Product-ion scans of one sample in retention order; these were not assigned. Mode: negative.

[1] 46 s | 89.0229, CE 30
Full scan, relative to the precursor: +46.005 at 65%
53.9660|55 59.0125|105 60.9915|159 64.0742|58 72.9284|77 89.0232|1000

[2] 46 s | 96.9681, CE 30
78.9574|1000 79.9556|94 89.9288|21

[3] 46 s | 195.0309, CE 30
89.0034|32 130.9909|31 158.8449|26 160.8403|1000

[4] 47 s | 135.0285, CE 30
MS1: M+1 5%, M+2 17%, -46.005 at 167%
71.6563|1000 73.1106|424 79.7810|415 81.1086|401 135.0280|899

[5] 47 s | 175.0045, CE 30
72.9917|184 75.0074|72 100.0069|203 101.0036|382 117.0353|38 118.9648|91 131.0137|64 132.0338|25 145.0285|154 146.0258|343 146.9593|1000

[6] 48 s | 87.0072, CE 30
72.6562|361 76.9201|271 87.0075|1000

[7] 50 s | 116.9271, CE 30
64.0918|45 73.0283|100 99.9243|160 116.9274|1000

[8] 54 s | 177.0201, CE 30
78.9574|99 92.9947|25 100.0075|100 101.0035|1000 113.0008|27 131.0151|47 133.0306|134 134.0261|28 141.8673|60 146.0257|332 158.9247|41 175.0039|173 177.0201|75

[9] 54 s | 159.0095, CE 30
100.0076|69 101.0035|161 102.9868|13 114.9874|13 130.9821|50 159.0102|1000

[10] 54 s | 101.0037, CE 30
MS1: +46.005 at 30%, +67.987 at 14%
54.1806|67 66.8241|57 83.4826|61 89.2396|68 92.0476|67 101.0035|1000

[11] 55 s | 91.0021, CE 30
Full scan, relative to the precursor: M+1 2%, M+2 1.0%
70.3573|684 71.8483|1000 77.7477|908

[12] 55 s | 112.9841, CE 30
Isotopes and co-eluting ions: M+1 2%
68.9942|1000 112.9848|51

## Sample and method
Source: Homo sapiens
Mass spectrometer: Agilent 6545 QTOF
Study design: Metabolomic profiling of triple-negative breast cancer MDA-MB-231 cells with or without knockdown of the histone demethylase KDM2B. Control (empty vector) and shKDM2B cells were compared, with four biological replicates each, in positive and negative ionization modes.
Genotype: KDM2B knockdown (shKDM2B)
Extract: 80% methanol
Strain: MDA-MB-231
Material: breast cancer cells
This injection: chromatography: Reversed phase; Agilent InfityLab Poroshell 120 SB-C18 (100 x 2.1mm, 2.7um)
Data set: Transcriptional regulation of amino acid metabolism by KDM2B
